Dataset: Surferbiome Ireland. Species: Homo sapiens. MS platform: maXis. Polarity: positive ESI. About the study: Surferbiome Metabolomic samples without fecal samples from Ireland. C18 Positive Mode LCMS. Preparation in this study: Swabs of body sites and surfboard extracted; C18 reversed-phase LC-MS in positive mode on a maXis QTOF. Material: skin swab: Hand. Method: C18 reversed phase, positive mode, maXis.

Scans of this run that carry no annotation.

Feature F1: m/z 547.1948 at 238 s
    [89.0585, 44]
    [233.0772, 165]
    [234.0795, 47]
    [329.1326, 42]
    [335.1797, 58]
    [337.1048, 999]
    [338.1091, 138]

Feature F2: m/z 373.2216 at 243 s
    [99.0434, 973]
    [125.1357, 500]
    [149.0574, 999]
    [169.0984, 467]
    [192.0345, 532]
    [233.1487, 453]
    [335.2552, 460]
    [346.1966, 513]
    [356.1685, 473]
    [373.2249, 907]

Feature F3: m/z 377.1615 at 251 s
    [125.0994, 136]
    [197.0834, 173]
    [215.0198, 125]
    [215.1529, 91]
    [245.1551, 117]
    [258.1007, 999]
    [259.1005, 250]
    [277.0660, 91]
    [295.0827, 187]
    [359.2536, 112]

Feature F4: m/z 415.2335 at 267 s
    [97.1018, 183]
    [125.0986, 257]
    [133.0994, 141]
    [171.1016, 254]
    [189.1109, 243]
    [227.1284, 294]
    [235.1347, 134]
    [381.2321, 139]
    [398.2175, 123]
    [415.2338, 999]

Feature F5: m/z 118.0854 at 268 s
    [79.0154, 277]
    [93.9012, 117]
    [101.0457, 169]
    [118.0859, 999]

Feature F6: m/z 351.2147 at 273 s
    [133.1062, 74]
    [184.0727, 68]
    [191.1104, 75]
    [249.1880, 67]
    [250.2517, 71]
    [315.2068, 116]
    [333.1790, 99]
    [343.1573, 67]
    [349.2012, 155]
    [351.2149, 999]

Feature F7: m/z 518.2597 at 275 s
    [117.0697, 999]
    [123.0776, 524]
    [183.1219, 484]
    [201.1276, 431]
    [261.1108, 449]
    [307.1866, 506]
    [381.1963, 603]
    [419.2385, 475]
    [441.2130, 845]
    [515.2556, 510]

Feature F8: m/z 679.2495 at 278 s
    [149.0933, 136]
    [178.1152, 136]
    [203.1091, 134]
    [337.1061, 370]
    [338.1097, 204]
    [353.2289, 133]
    [365.1372, 999]
    [367.1400, 163]
    [367.2046, 149]
    [677.3719, 194]

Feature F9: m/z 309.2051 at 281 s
    [99.0454, 491]
    [123.0784, 374]
    [165.0969, 437]
    [165.1298, 395]
    [193.1199, 558]
    [275.1994, 416]
    [291.1956, 550]
    [292.1963, 336]
    [293.2101, 336]
    [309.2035, 999]

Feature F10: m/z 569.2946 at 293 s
    [149.0583, 118]
    [153.0892, 146]
    [251.1238, 161]
    [269.1375, 175]
    [321.2037, 119]
    [323.2410, 134]
    [381.1937, 119]
    [409.2207, 134]
    [567.3423, 216]
    [569.2957, 999]

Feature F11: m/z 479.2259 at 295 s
    [163.1113, 212]
    [233.0797, 999]
    [234.0821, 432]
    [249.1802, 204]
    [269.1351, 298]
    [355.1233, 196]
    [443.2603, 244]
    [462.3066, 202]
    [477.2396, 276]
    [477.3012, 184]

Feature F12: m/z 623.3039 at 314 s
    [157.0951, 120]
    [193.1186, 141]
    [227.1305, 132]
    [257.1281, 152]
    [307.1515, 128]
    [435.2070, 226]
    [620.4064, 145]
    [621.3024, 148]
    [621.4089, 318]
    [623.3025, 999]

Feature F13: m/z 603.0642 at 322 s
    [171.0247, 341]
    [227.0252, 791]
    [228.0297, 155]
    [245.0301, 154]
    [364.9711, 283]
    [397.0430, 556]
    [415.0443, 999]
    [416.0415, 203]
    [567.0596, 284]
    [585.0609, 330]

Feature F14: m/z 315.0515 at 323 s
    [105.0100, 153]
    [121.0724, 46]
    [149.0258, 999]
    [150.0299, 122]
    [151.0806, 44]
    [277.1549, 78]
    [279.1628, 54]
    [281.1469, 60]
    [295.1575, 123]
    [296.1619, 46]

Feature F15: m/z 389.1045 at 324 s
    [88.0567, 47]
    [150.0308, 47]
    [161.0273, 47]
    [213.0624, 71]
    [279.0935, 54]
    [304.0385, 42]
    [313.0937, 100]
    [355.2095, 61]
    [357.1508, 58]
    [389.1060, 999]

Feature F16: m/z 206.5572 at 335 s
    [105.0328, 999]
    [123.1159, 239]
    [148.0868, 134]
    [150.9868, 151]
    [161.1321, 137]
    [170.0872, 144]
    [179.0041, 232]
    [195.0486, 897]
    [197.0181, 239]
    [204.0566, 151]

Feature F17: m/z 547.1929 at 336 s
    [233.0788, 89]
    [337.1033, 999]
    [338.1068, 234]
    [545.3367, 59]

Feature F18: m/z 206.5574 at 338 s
    [95.0874, 546]
    [105.0301, 999]
    [150.1281, 426]
    [165.1051, 509]
    [179.0058, 712]
    [182.9763, 453]
    [189.1255, 490]
    [195.0465, 574]
    [196.0494, 564]
    [197.0128, 721]

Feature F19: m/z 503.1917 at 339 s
    [105.0337, 102]
    [149.0601, 999]
    [150.0632, 178]
    [151.0676, 71]
    [193.0864, 198]
    [201.1341, 49]
    [293.1027, 161]
    [294.1070, 53]
    [337.1299, 78]
    [338.1244, 56]

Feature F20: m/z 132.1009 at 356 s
    [86.0974, 359]
    [87.0980, 78]
    [114.1068, 95]
    [124.8598, 55]
    [132.1014, 999]

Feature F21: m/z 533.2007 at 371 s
    [105.0332, 141]
    [149.0588, 78]
    [160.9913, 103]
    [163.0758, 333]
    [301.1116, 74]
    [362.1275, 999]
    [363.1316, 190]
    [399.1104, 118]
    [503.1378, 154]
    [504.1425, 77]

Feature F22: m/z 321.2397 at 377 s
    [97.0972, 98]
    [105.0692, 86]
    [121.0972, 86]
    [161.1306, 135]
    [179.1726, 88]
    [183.1323, 85]
    [246.2267, 89]
    [263.2349, 195]
    [281.2446, 129]
    [321.2403, 999]

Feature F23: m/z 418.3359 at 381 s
    [141.0493, 327]
    [159.0643, 441]
    [169.0502, 495]
    [187.0654, 942]
    [215.0669, 589]
    [243.1397, 234]
    [271.1424, 999]
    [299.2180, 216]
    [327.2172, 298]
    [401.3057, 497]

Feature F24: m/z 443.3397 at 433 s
    [173.0975, 143]
    [189.1697, 99]
    [225.0754, 93]
    [233.0816, 88]
    [259.0340, 90]
    [268.1900, 100]
    [315.0935, 135]
    [379.3412, 80]
    [423.3460, 101]
    [443.3369, 999]

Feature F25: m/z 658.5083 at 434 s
    [106.0537, 167]
    [133.0844, 446]
    [177.1113, 244]
    [237.2222, 226]
    [451.2356, 182]
    [641.4831, 237]
    [642.4773, 261]
    [655.4302, 184]
    [656.4437, 169]
    [658.5084, 999]

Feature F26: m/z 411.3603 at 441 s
    [133.0853, 239]
    [135.0786, 387]
    [147.1182, 345]
    [185.1337, 251]
    [201.1562, 313]
    [227.1224, 361]
    [272.1765, 251]
    [393.3497, 383]
    [395.3645, 284]
    [411.3628, 999]

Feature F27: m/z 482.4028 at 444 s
    [86.1232, 234]
    [89.0600, 390]
    [137.1310, 381]
    [271.2634, 284]
    [283.1740, 381]
    [337.1047, 254]
    [465.3783, 999]
    [466.3821, 301]
    [480.3827, 414]
    [482.4027, 532]

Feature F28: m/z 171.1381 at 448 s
    [87.0964, 298]
    [99.0474, 294]
    [107.0839, 241]
    [129.0890, 175]
    [130.0620, 464]
    [135.1181, 280]
    [138.9763, 259]
    [153.0849, 202]
    [155.1058, 228]
    [171.1398, 999]

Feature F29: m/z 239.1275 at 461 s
    [81.0661, 189]
    [83.0844, 177]
    [105.0304, 660]
    [117.0904, 165]
    [121.0992, 242]
    [163.0753, 999]
    [164.0746, 185]
    [177.0872, 230]
    [221.0057, 173]
    [231.8479, 161]

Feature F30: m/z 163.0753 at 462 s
    [105.0326, 217]
    [105.0469, 135]
    [106.0065, 23]
    [106.0373, 126]
    [120.0798, 114]
    [123.0451, 124]
    [147.0916, 121]
    [163.0767, 999]

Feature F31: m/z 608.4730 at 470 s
    [133.0878, 54]
    [309.2791, 999]
    [310.2825, 280]
    [311.2869, 55]
    [327.2289, 91]
    [591.4464, 169]
    [592.4489, 66]
    [608.4738, 329]

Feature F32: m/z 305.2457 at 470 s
    [92.0266, 639]
    [95.0837, 813]
    [145.0881, 627]
    [188.0802, 650]
    [192.1062, 593]
    [201.1395, 430]
    [244.1042, 581]
    [288.2774, 500]
    [289.2762, 999]
    [305.2485, 743]

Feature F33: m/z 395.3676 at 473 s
    [105.0718, 183]
    [133.0874, 204]
    [133.1000, 156]
    [145.1026, 178]
    [147.1172, 206]
    [159.1219, 180]
    [173.1357, 207]
    [195.1215, 226]
    [377.3295, 275]
    [395.3657, 999]

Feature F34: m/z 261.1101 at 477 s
    [138.8545, 92]
    [146.9762, 104]
    [146.9931, 40]
    [184.1077, 110]
    [195.0990, 82]
    [207.1264, 122]
    [227.1628, 92]
    [227.2107, 85]
    [243.1363, 82]
    [261.1109, 999]

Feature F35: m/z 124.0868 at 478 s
    [83.0592, 92]
    [124.0873, 999]

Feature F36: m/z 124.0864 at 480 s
    [94.9170, 100]
    [124.0863, 999]

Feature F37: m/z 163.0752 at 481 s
    [80.0629, 42]
    [105.0332, 619]
    [117.9632, 200]
    [124.0837, 211]
    [126.9610, 242]
    [139.9973, 150]
    [148.0865, 234]
    [163.0739, 999]

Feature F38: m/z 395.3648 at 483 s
    [133.0829, 360]
    [140.0678, 365]
    [195.1218, 639]
    [202.1779, 365]
    [213.1590, 478]
    [255.2186, 628]
    [337.1107, 709]
    [377.3263, 660]
    [393.3500, 430]
    [395.3657, 999]

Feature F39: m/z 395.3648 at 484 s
    [133.0885, 411]
    [162.1327, 406]
    [174.0872, 406]
    [175.1484, 472]
    [195.1257, 679]
    [227.1834, 375]
    [337.1006, 467]
    [377.3280, 436]
    [378.3342, 380]
    [395.3662, 999]

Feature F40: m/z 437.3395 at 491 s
    [89.0626, 211]
    [109.0988, 124]
    [133.0854, 186]
    [141.9920, 159]
    [263.1735, 131]
    [273.2303, 136]
    [285.2174, 131]
    [421.3474, 239]
    [422.3564, 190]
    [437.3416, 999]

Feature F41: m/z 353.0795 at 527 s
    [152.0981, 294]
    [175.1305, 379]
    [215.1679, 374]
    [258.2295, 337]
    [271.0209, 417]
    [312.3594, 422]
    [344.0002, 326]
    [348.4275, 326]
    [351.2139, 999]
    [353.0771, 668]

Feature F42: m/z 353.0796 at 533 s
    [97.1006, 331]
    [132.1014, 291]
    [151.0990, 326]
    [247.1765, 291]
    [284.2990, 311]
    [315.0103, 271]
    [335.1648, 296]
    [351.1764, 562]
    [351.2139, 929]
    [353.0780, 999]

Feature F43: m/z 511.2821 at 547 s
    [85.8633, 193]
    [133.0830, 174]
    [142.9393, 999]
    [167.0392, 311]
    [225.1625, 176]
    [234.0812, 179]
    [274.2102, 171]
    [365.1327, 327]
    [509.4659, 171]
    [511.2845, 506]

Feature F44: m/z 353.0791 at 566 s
    [151.1040, 520]
    [198.1063, 413]
    [217.0874, 528]
    [284.8116, 570]
    [285.0733, 495]
    [333.2165, 405]
    [334.2151, 487]
    [351.1782, 627]
    [351.2148, 694]
    [353.0827, 999]

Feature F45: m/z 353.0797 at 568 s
    [124.0864, 214]
    [139.0727, 210]
    [218.9253, 233]
    [226.9475, 383]
    [228.9824, 225]
    [264.9133, 214]
    [295.1633, 289]
    [351.1772, 409]
    [351.2150, 999]
    [353.0838, 559]

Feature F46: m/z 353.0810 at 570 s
    [103.0724, 256]
    [151.0022, 228]
    [159.1156, 240]
    [163.0766, 252]
    [205.9589, 252]
    [265.1438, 228]
    [286.9573, 268]
    [351.1279, 240]
    [351.2154, 999]
    [353.0794, 987]

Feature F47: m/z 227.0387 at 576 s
    [86.0915, 516]
    [91.0104, 999]
    [141.1542, 591]
    [144.0126, 608]
    [149.1160, 591]
    [159.0267, 824]
    [160.0319, 516]
    [162.0326, 408]
    [181.2082, 466]
    [210.2430, 516]

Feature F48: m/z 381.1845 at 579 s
    [158.9996, 710]
    [165.1571, 674]
    [179.1218, 614]
    [193.1831, 758]
    [297.2067, 783]
    [338.1645, 831]
    [345.2940, 710]
    [363.3894, 999]
    [364.3835, 626]
    [379.2735, 722]

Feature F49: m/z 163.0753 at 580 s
    [100.0568, 384]
    [105.0321, 846]
    [106.0331, 273]
    [106.0536, 68]
    [123.1025, 263]
    [152.1024, 184]
    [163.0770, 999]

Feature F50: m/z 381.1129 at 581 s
    [87.0463, 999]
    [89.0590, 746]
    [99.1227, 760]
    [113.1346, 985]
    [179.0878, 760]
    [195.1268, 816]
    [321.2395, 746]
    [363.2074, 943]
    [379.1187, 985]
    [379.1871, 788]

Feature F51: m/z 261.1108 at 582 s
    [191.0996, 51]
    [195.0910, 63]
    [201.7635, 52]
    [202.1675, 49]
    [225.1484, 52]
    [227.1812, 79]
    [243.2050, 65]
    [245.1370, 55]
    [259.1152, 54]
    [261.1109, 999]

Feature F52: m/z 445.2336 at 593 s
    [101.0757, 168]
    [132.1044, 140]
    [135.0073, 137]
    [175.1093, 148]
    [231.0472, 142]
    [315.0991, 231]
    [333.1010, 253]
    [443.3371, 576]
    [443.3774, 177]
    [445.2372, 999]

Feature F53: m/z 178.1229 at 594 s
    [91.0528, 144]
    [97.0730, 211]
    [115.0945, 215]
    [119.0497, 178]
    [124.0816, 164]
    [133.0831, 181]
    [139.0419, 144]
    [151.0844, 171]
    [162.1011, 215]
    [178.1201, 999]

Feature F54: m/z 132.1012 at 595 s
    [86.0961, 516]
    [132.1009, 999]

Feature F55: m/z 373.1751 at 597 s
    [148.0865, 361]
    [177.0951, 361]
    [226.9440, 290]
    [271.1621, 432]
    [313.1768, 999]
    [314.1795, 297]
    [325.8007, 309]
    [343.1550, 348]
    [357.1852, 412]
    [371.2706, 297]

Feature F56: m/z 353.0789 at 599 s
    [185.0147, 238]
    [202.8909, 203]
    [217.0344, 362]
    [230.1431, 389]
    [270.8367, 214]
    [290.2175, 251]
    [317.2006, 234]
    [334.2982, 231]
    [351.2221, 286]
    [353.0792, 999]

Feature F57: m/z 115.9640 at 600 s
    [74.9482, 886]
    [90.9465, 999]
    [113.9605, 961]
    [115.9606, 924]

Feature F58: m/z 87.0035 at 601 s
    [86.0061, 434]
    [87.0035, 999]
